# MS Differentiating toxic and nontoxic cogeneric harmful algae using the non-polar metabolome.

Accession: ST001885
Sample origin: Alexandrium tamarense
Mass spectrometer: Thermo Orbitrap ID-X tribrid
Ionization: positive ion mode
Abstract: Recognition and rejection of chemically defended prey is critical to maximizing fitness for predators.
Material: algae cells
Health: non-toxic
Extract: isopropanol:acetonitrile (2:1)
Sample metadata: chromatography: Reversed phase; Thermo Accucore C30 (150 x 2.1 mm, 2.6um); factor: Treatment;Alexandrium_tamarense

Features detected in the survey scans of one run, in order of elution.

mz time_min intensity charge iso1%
954.718 6.70 9.8e5 1 60
1444.401 6.70 3.8e5 - -
856.645 6.71 2.5e6 1 60
806.630 6.71 1.3e6 1 54
1779.362 6.72 1.0e6 - -
948.729 6.72 9.0e5 1 75
1308.913 6.72 5.5e5 1 61
1138.834 6.72 5.3e5 1 108
1192.881 6.72 4.1e5 1 74
1824.449 6.73 2.0e6 1 114
1289.864 6.73 1.7e6 1 67
782.645 6.73 1.4e6 1 66
911.717 6.73 5.3e5 - -
920.619 6.73 5.0e5 - -
1801.352 6.73 3.7e5 - -
905.928 6.73 3.5e5 - -
593.598 6.74 2.2e6 1 61
1761.402 6.74 9.8e5 1 98
1272.838 6.74 9.5e5 1 79
173.448 6.74 9.3e5 - -
1047.818 6.74 8.7e5 1 62
935.211 6.74 8.0e5 - -
904.940 6.74 5.6e5 - -
858.718 6.74 4.7e5 - -
812.698 6.75 3.0e6 1 48
866.708 6.75 2.8e6 1 64
936.786 6.75 2.2e6 1 69
1118.786 6.75 1.7e6 1 84
1777.356 6.75 1.5e6 1 111
694.719 6.75 1.3e6 1 57
680.703 6.75 1.2e6 1 57
876.672 6.75 1.2e6 1 56
962.802 6.75 9.9e5 1 51
1002.698 6.75 9.3e5 1 72
1022.754 6.75 8.5e5 1 48
1150.886 6.75 7.0e5 1 62
880.703 6.75 6.3e5 - -
1550.061 6.75 4.4e5 - -
1780.366 6.75 4.0e5 - -
1382.929 6.76 2.4e6 1 71
950.802 6.76 1.4e6 1 67
892.724 6.76 1.3e6 1 55
976.817 6.76 7.4e5 1 51
938.722 6.77 8.5e5 1 73
1747.288 6.77 7.2e5 1 95
1007.753 6.77 4.2e5 - -
924.708 6.77 4.0e5 - -
870.661 6.78 1.6e6 1 75
1802.259 6.78 7.2e5 1 105
804.672 6.78 7.0e5 - -
835.716 6.78 4.4e5 - -
1099.741 6.78 4.3e5 - -
1797.304 6.79 2.2e6 1 117
900.729 6.79 1.2e6 1 79
1827.371 6.79 5.4e5 1 160
974.744 6.79 4.6e5 - -
880.724 6.79 3.7e5 - -
918.740 6.79 3.0e6 1 59
1847.319 6.79 3.0e6 1 143
714.603 6.79 2.0e6 1 42
880.703 6.79 1.3e6 1 75
647.459 6.79 1.2e6 1 47
992.770 6.79 1.2e6 1 78
926.745 6.79 1.1e6 - -
974.723 6.79 9.5e5 1 96
913.632 6.79 8.7e5 1 68
844.645 6.79 7.4e5 1 62
1852.274 6.79 7.4e5 1 152
854.687 6.79 6.7e5 - -
878.688 6.79 6.0e5 - -
975.748 6.79 5.9e5 - -
1246.849 6.79 5.0e5 1 98
800.603 6.79 4.4e5 - -
1332.913 6.79 4.3e5 1 109
834.713 6.79 3.9e5 - -
948.708 6.79 3.6e5 - -
848.697 6.79 3.6e5 - -
740.641 6.79 3.5e5 - -
959.687 6.80 3.4e6 1 51
944.755 6.80 2.8e6 1 50
978.755 6.80 2.5e6 1 61
1014.833 6.80 2.0e6 1 61
988.739 6.80 1.7e6 1 78
988.818 6.80 1.5e6 1 71
1192.933 6.80 1.3e6 1 88
1028.849 6.80 9.5e5 1 61
1061.834 6.80 8.1e5 1 75
595.650 6.80 7.8e5 - -
953.605 6.80 7.0e5 1 83
973.703 6.80 5.7e5 - -
964.760 6.80 5.2e5 1 45
958.692 6.80 4.0e5 - -
858.661 6.81 3.2e6 1 60
914.746 6.81 2.4e6 1 72
508.545 6.81 1.8e6 1 46
906.719 6.81 1.7e6 1 68
1232.964 6.81 6.6e5 1 73
1015.779 6.81 5.9e5 - -
928.740 6.81 3.9e5 - -
940.828 6.81 3.4e5 - -
1006.623 6.81 3.4e5 - -
1170.818 6.82 3.2e6 1 77
1149.758 6.82 2.6e6 1 73
848.650 6.82 1.8e6 - -
847.646 6.82 1.7e6 - -
1078.865 6.82 1.3e6 1 103
917.579 6.82 8.7e5 1 70
910.750 6.82 6.8e5 - -
917.725 6.82 5.8e5 - -
1014.775 6.82 5.7e5 - -
1020.823 6.82 5.2e5 1 53
751.562 6.82 4.8e5 - -
1214.880 6.82 4.5e5 - -
464.374 6.82 4.5e5 - -
976.761 6.82 4.2e5 - -
876.729 6.82 4.0e5 - -
978.776 6.82 3.9e5 1 62
1064.849 6.83 2.6e6 1 69
884.734 6.83 2.4e6 1 65
371.316 6.83 1.6e6 - -
856.703 6.83 1.4e6 1 58
958.749 6.83 1.0e6 1 68
1534.170 6.83 6.2e5 1 89
926.781 6.83 4.0e5 - -
680.480 6.83 3.9e5 - -
930.719 6.84 2.8e6 1 77
1216.065 6.84 2.4e6 1 73
619.527 6.84 2.1e6 1 41
579.535 6.84 1.0e6 1 43
1006.807 6.84 9.6e5 1 82
1211.110 6.84 7.6e5 1 94
436.342 6.84 7.4e5 - -
1008.765 6.84 4.4e5 - -
1049.727 6.84 3.9e5 - -
1130.787 6.84 3.5e5 - -
624.677 6.85 3.5e6 1 42
1070.787 6.85 2.8e6 1 62
935.752 6.85 2.5e6 1 31
1007.289 6.85 1.8e6 1 98
896.677 6.85 1.7e6 1 65
764.574 6.85 6.5e5 - -
955.700 6.85 6.5e5 1 72
1487.174 6.85 5.9e5 - -
1005.716 6.85 5.1e5 1 73
976.796 6.85 4.8e5 1 69
716.640 6.85 4.3e5 - -
1008.310 6.85 3.6e5 1 93
913.692 6.85 3.6e5 - -
638.692 6.86 1.8e6 1 39
872.677 6.86 1.1e6 1 78
940.739 6.86 9.1e5 1 81
1202.808 6.86 5.3e5 1 52
1070.838 6.86 4.5e5 - -
926.724 6.86 4.5e5 - -
563.588 6.86 4.4e5 - -
766.635 6.86 3.7e5 - -
1753.323 6.86 3.6e5 - -
927.849 6.86 3.6e5 - -
1122.785 6.87 1.8e6 1 63
1806.290 6.87 6.1e5 1 117
905.606 6.87 4.9e5 - -
1536.186 6.87 4.9e5 - -
372.319 6.87 4.6e5 - -
650.692 6.87 3.9e5 - -
990.755 6.88 1.8e6 1 68
1196.834 6.88 1.8e6 1 59
1308.913 6.88 1.4e6 1 83
1801.335 6.88 1.2e6 1 106
173.449 6.88 8.2e5 - -
1002.767 6.88 7.9e5 - -
976.739 6.88 7.6e5 - -
955.621 6.88 7.1e5 1 96
1026.776 6.88 6.3e5 1 64
961.768 6.88 6.0e5 1 76
1856.306 6.88 5.3e5 1 150
963.709 6.88 4.7e5 - -
758.630 6.88 3.4e5 - -
1851.350 6.89 2.3e6 1 104
1147.821 6.89 1.2e6 - -
946.692 6.89 1.1e6 1 78
889.711 6.89 8.5e5 - -
1699.287 6.89 4.5e5 1 129
1007.635 6.89 4.1e5 1 86
855.669 6.89 3.4e5 1 66
1148.800 6.89 3.3e5 - -
820.646 6.90 1.9e6 1 46
882.719 6.90 1.8e6 1 73
1749.303 6.90 1.5e6 1 141
850.713 6.90 1.5e6 1 76
1022.754 6.90 1.4e6 1 55
952.796 6.90 7.7e5 1 55
1062.797 6.90 3.6e5 - -
984.765 6.90 3.3e6 1 68
1096.802 6.90 1.6e6 1 82
1647.257 6.90 1.2e6 1 92
830.687 6.90 1.2e6 1 62
928.740 6.90 1.2e6 1 67
1754.258 6.90 8.6e5 1 133
458.420 6.90 7.2e5 1 40
977.742 6.90 7.0e5 - -
